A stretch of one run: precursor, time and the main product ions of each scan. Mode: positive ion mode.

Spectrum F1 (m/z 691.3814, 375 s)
70.065 [14]
147.077 [16]
185.092 [5]
217.134 [8]
226.155 [8]
229.155 [13]
233.095 [7]
244.129 [100]
261.090 [5]
691.381 [52]

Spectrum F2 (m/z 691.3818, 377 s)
70.065 [15]
147.077 [19]
185.092 [6]
215.138 [7]
217.133 [10]
226.156 [11]
229.155 [14]
233.095 [10]
244.129 [100]
691.380 [54]

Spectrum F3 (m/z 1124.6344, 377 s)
199.144 [2]
296.197 [2]
342.181 [10]
344.182 [12]
359.208 [2]
427.270 [2]
454.229 [5]
455.264 [12]
456.268 [3]
472.240 [7]
486.270 [3]
555.330 [4]
583.324 [35]
653.402 [5]
682.391 [4]
781.459 [18]
827.429 [2]
926.497 [39]
1124.635 [100]

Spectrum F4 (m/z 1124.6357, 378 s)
70.065 [2]
199.144 [3]
296.197 [3]
314.186 [2]
342.181 [12]
344.182 [13]
359.208 [2]
427.271 [2]
454.229 [5]
455.266 [15]
456.269 [4]
472.241 [8]
486.271 [3]
555.330 [4]
583.324 [45]
653.403 [6]
682.394 [5]
781.461 [19]
827.430 [2]
926.497 [40]
1124.635 [100]

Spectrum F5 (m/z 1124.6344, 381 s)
70.065 [5]
199.144 [7]
296.197 [5]
342.181 [21]
344.182 [24]
359.208 [4]
427.271 [5]
454.230 [10]
455.266 [29]
456.269 [7]
472.240 [15]
486.272 [7]
555.332 [9]
583.325 [91]
584.328 [31]
653.404 [15]
682.394 [14]
753.468 [5]
781.463 [58]
782.466 [27]
809.422 [4]
827.432 [5]
829.447 [4]
909.478 [4]
926.501 [91]
927.504 [55]
928.506 [14]
1124.635 [100]

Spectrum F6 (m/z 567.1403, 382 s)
70.065 [5]
123.067 [5]
243.968 [39]
258.992 [8]
261.978 [5]
277.002 [64]
291.145 [100]
567.139 [50]

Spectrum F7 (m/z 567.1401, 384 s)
70.065 [16]
120.081 [11]
136.076 [6]
229.153 [10]
243.968 [43]
258.992 [11]
277.002 [59]
291.145 [100]
565.125 [8]
567.140 [56]

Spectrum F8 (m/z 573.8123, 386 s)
70.066 [59]
120.081 [10]
171.149 [44]
199.144 [36]
217.134 [11]
229.155 [46]
230.158 [8]
251.151 [7]
317.162 [6]
345.156 [7]
474.743 [100]
573.811 [76]

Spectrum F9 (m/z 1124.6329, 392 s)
199.144 [3]
342.182 [11]
344.182 [13]
454.230 [6]
455.266 [15]
456.269 [4]
472.241 [9]
486.272 [4]
555.331 [5]
583.325 [57]
584.328 [19]
653.404 [9]
682.394 [8]
781.462 [33]
782.465 [15]
926.500 [60]
927.503 [31]
928.505 [8]
1124.637 [100]

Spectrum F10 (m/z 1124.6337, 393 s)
199.145 [3]
342.182 [11]
344.182 [12]
427.271 [2]
454.230 [5]
455.266 [14]
456.269 [4]
472.241 [8]
486.271 [3]
555.331 [5]
583.325 [54]
584.328 [18]
653.403 [9]
682.394 [7]
753.468 [2]
781.462 [31]
782.465 [14]
926.500 [58]
927.503 [29]
928.504 [8]
1124.637 [100]

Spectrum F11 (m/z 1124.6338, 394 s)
199.144 [3]
342.181 [10]
344.182 [12]
427.270 [2]
454.230 [6]
455.265 [14]
456.269 [3]
472.240 [8]
486.271 [3]
555.330 [5]
583.324 [54]
584.327 [18]
653.403 [9]
682.393 [7]
753.468 [2]
781.462 [32]
782.465 [14]
926.499 [56]
927.502 [28]
928.505 [8]
1124.637 [100]

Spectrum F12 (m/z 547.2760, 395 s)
70.065 [34]
126.055 [14]
154.051 [6]
229.155 [100]
230.158 [11]
469.100 [5]
501.072 [10]

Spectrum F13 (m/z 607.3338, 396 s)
70.066 [18]
86.097 [4]
136.076 [11]
155.081 [6]
185.165 [8]
213.160 [11]
217.133 [6]
230.114 [100]
245.127 [7]
252.134 [6]
337.223 [13]
365.217 [7]
376.224 [7]
594.324 [8]
607.334 [17]

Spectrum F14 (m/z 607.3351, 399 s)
70.066 [18]
136.076 [9]
185.165 [9]
213.160 [10]
217.134 [6]
230.114 [100]
245.128 [6]
252.135 [6]
337.224 [13]
365.219 [7]
376.223 [6]
594.326 [8]
607.334 [17]

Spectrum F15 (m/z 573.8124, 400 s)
70.065 [51]
171.149 [38]
183.149 [7]
199.144 [35]
217.134 [9]
229.155 [22]
474.743 [100]
572.306 [4]
573.811 [73]

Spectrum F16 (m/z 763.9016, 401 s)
70.066 [16]
147.076 [14]
211.143 [11]
217.133 [8]
244.129 [100]
337.221 [7]
365.220 [5]

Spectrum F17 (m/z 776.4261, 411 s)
70.066 [9]
86.097 [4]
197.128 [6]
215.139 [4]
230.113 [15]
245.113 [100]
296.197 [10]
331.161 [11]
342.181 [6]
355.162 [4]
395.266 [5]
455.266 [6]
530.296 [5]
583.324 [13]
626.353 [6]
725.419 [28]
774.418 [6]
776.423 [36]

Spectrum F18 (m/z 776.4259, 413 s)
70.065 [8]
86.097 [5]
197.129 [6]
215.139 [5]
230.113 [16]
245.113 [100]
296.198 [10]
331.161 [9]
342.182 [5]
395.264 [4]
455.265 [5]
530.296 [4]
583.324 [12]
626.350 [5]
725.418 [27]
774.420 [6]
776.423 [36]

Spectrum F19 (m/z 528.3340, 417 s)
70.065 [51]
110.071 [25]
127.087 [10]
155.081 [12]
183.149 [15]
215.138 [35]
227.118 [46]
229.154 [100]
255.113 [55]
272.160 [17]
283.108 [28]
380.161 [10]
504.295 [7]
528.334 [83]

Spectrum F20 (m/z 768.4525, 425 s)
70.066 [15]
211.144 [17]
229.155 [22]
244.129 [9]
263.139 [17]
340.163 [21]
768.448 [100]

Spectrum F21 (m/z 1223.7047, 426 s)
199.144 [2]
298.213 [2]
342.182 [7]
344.182 [6]
395.267 [3]
455.264 [8]
472.240 [6]
583.324 [16]
682.393 [4]
752.471 [5]
880.529 [15]
926.497 [28]
1223.702 [100]

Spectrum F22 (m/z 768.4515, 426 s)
70.066 [15]
116.071 [14]
183.150 [9]
211.144 [18]
229.155 [27]
263.138 [25]
340.163 [21]
768.450 [100]

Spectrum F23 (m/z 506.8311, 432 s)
70.065 [47]
110.072 [21]
147.059 [7]
183.149 [11]
223.156 [8]
229.155 [100]
260.971 [39]
279.145 [5]
377.065 [40]
506.830 [58]

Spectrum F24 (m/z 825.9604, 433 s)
70.065 [10]
199.108 [13]
227.103 [34]
230.113 [30]
244.128 [8]
296.196 [16]
298.175 [4]
331.161 [20]
344.181 [96]
395.266 [11]
397.246 [7]
430.229 [6]
455.265 [8]
496.313 [6]
583.323 [30]
626.352 [12]
725.418 [65]
825.957 [100]

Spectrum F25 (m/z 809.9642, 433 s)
70.065 [5]
215.139 [6]
229.155 [12]
255.112 [8]
263.139 [20]
283.107 [5]
360.191 [100]
383.229 [5]
511.255 [7]
809.962 [26]

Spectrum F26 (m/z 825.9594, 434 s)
70.065 [7]
199.107 [8]
227.102 [29]
229.118 [9]
230.113 [23]
244.129 [6]
247.129 [6]
296.196 [17]
331.162 [18]
344.181 [100]
367.270 [4]
395.265 [11]
397.244 [6]
430.230 [6]
455.265 [7]
472.293 [5]
496.311 [6]
511.256 [5]
583.323 [23]
626.350 [11]
707.408 [7]
725.418 [60]

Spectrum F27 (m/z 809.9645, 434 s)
70.065 [4]
215.139 [5]
229.155 [10]
255.112 [7]
263.139 [21]
283.108 [6]
360.192 [100]
383.229 [5]
459.259 [4]
511.256 [6]

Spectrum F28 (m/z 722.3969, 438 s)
70.065 [16]
171.113 [10]
199.109 [20]
229.154 [17]
298.176 [31]
397.245 [19]
722.395 [100]

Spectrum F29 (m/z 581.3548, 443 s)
70.065 [30]
110.071 [16]
136.076 [41]
138.067 [5]
183.150 [11]
229.155 [100]
235.144 [17]
244.129 [11]
263.139 [14]
348.202 [10]
450.290 [7]
461.287 [7]
581.353 [33]

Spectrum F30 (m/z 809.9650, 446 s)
70.065 [4]
229.155 [9]
263.139 [23]
360.192 [100]
459.260 [4]
807.442 [5]

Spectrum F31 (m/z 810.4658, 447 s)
70.066 [5]
229.155 [8]
263.139 [23]
360.191 [100]
810.462 [18]

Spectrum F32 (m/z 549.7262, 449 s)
70.066 [28]
133.061 [5]
155.081 [7]
183.149 [8]
199.025 [8]
213.087 [7]
227.020 [11]
230.114 [100]
245.128 [8]
261.007 [41]
291.145 [34]
337.222 [10]

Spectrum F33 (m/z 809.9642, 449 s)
70.065 [6]
200.139 [5]
229.155 [11]
245.113 [6]
263.139 [22]
360.192 [100]
459.260 [4]
807.942 [7]
808.442 [5]

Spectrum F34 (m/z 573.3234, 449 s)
70.065 [30]
110.071 [20]
171.076 [14]
219.080 [12]
229.155 [100]
348.203 [7]
450.287 [10]
461.286 [4]
573.322 [40]

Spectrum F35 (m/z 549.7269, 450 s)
70.065 [24]
133.061 [4]
155.081 [8]
183.150 [10]
213.087 [10]
227.019 [9]
230.113 [100]
245.128 [8]
261.007 [35]
291.145 [26]
337.224 [9]
399.202 [4]

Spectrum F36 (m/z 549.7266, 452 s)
70.065 [34]
155.083 [10]
183.150 [11]
227.019 [12]
230.113 [100]
245.129 [11]
261.008 [41]
291.145 [27]
365.219 [5]

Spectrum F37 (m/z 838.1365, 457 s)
70.066 [9]
229.154 [6]
245.113 [100]
342.181 [8]
583.324 [11]
653.361 [10]
827.428 [7]

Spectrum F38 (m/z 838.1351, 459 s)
70.065 [8]
229.155 [4]
245.114 [100]
342.182 [7]
453.245 [8]
455.265 [6]
583.324 [11]
653.363 [12]
827.431 [6]
838.134 [54]

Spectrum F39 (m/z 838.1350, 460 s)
70.066 [7]
226.119 [5]
245.113 [100]
340.161 [7]
342.181 [8]
453.246 [8]
455.263 [6]
583.323 [11]
653.361 [13]
827.429 [7]
838.133 [62]

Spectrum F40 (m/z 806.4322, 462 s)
70.066 [10]
230.113 [100]
245.118 [7]
365.219 [7]
611.355 [9]

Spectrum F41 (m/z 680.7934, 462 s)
70.066 [14]
183.149 [5]
213.086 [5]
230.114 [100]
245.128 [6]
261.007 [25]
263.003 [4]
337.223 [10]
365.218 [7]
680.791 [14]

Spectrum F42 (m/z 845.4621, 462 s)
70.065 [15]
173.129 [5]
229.155 [17]
245.113 [100]
340.160 [8]
453.245 [9]
843.401 [33]
845.460 [85]

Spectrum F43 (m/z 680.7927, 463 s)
70.066 [18]
183.149 [7]
213.088 [7]
217.133 [5]
230.114 [100]
245.128 [5]
261.007 [26]
262.012 [4]
337.223 [11]
365.219 [7]
680.790 [11]

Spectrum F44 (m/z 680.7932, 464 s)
70.065 [19]
183.149 [6]
213.086 [5]
230.113 [100]
245.127 [6]
261.007 [32]
263.003 [5]
337.224 [11]
365.217 [7]
680.790 [13]

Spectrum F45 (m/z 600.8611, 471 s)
70.066 [31]
110.071 [13]
155.082 [22]
211.145 [4]
229.154 [85]
279.146 [5]
348.204 [9]
600.859 [100]

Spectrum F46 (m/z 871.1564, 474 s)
70.066 [7]
86.097 [4]
199.109 [8]
227.103 [23]
229.118 [5]
230.115 [7]
245.117 [8]
340.162 [10]
344.182 [84]
453.248 [13]
455.264 [7]
472.291 [4]
583.324 [17]
653.363 [17]
843.487 [7]
871.157 [100]

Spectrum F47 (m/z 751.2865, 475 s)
70.065 [17]
136.076 [7]
199.024 [11]
229.154 [100]
261.007 [75]
491.285 [8]
751.286 [43]

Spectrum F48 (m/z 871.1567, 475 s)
70.065 [7]
199.108 [9]
227.103 [27]
229.119 [5]
230.113 [5]
247.129 [6]
340.161 [12]
342.180 [9]
344.182 [100]
425.251 [5]
453.245 [14]
455.264 [10]
472.291 [4]
583.324 [17]
638.348 [5]
653.361 [18]
843.486 [5]
871.155 [99]

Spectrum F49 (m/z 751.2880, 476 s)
70.065 [16]
136.076 [7]
199.025 [14]
227.019 [17]
229.155 [100]
261.007 [77]
491.287 [8]
751.285 [45]

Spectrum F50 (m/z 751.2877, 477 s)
70.065 [17]
136.076 [6]
199.025 [13]
229.155 [100]
230.157 [10]
261.007 [74]
491.285 [9]
751.284 [47]

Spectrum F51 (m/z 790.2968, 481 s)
70.065 [14]
155.082 [21]
199.024 [5]
229.155 [100]
230.158 [12]
245.124 [4]
261.007 [29]
284.138 [4]
790.297 [47]

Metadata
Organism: Burkholderia cenocepacia
MS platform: impact II
Preparation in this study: Cultures extracted by ethyl acetate liquid-liquid or C18 SPE; dried extracts in 80% MeOH; Kinetex C18 UHPLC, water/MeCN with formic acid, Bruker Impact II Qq-TOF, positive ESI, data-dependent MS/MS.
Run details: time: 24 h; strain: J2315; dose: 30 uM; extract: C18 solid-phase extraction; medium: LB
Study: Burkholderia trimethoprim SCFM2vsLB
Repository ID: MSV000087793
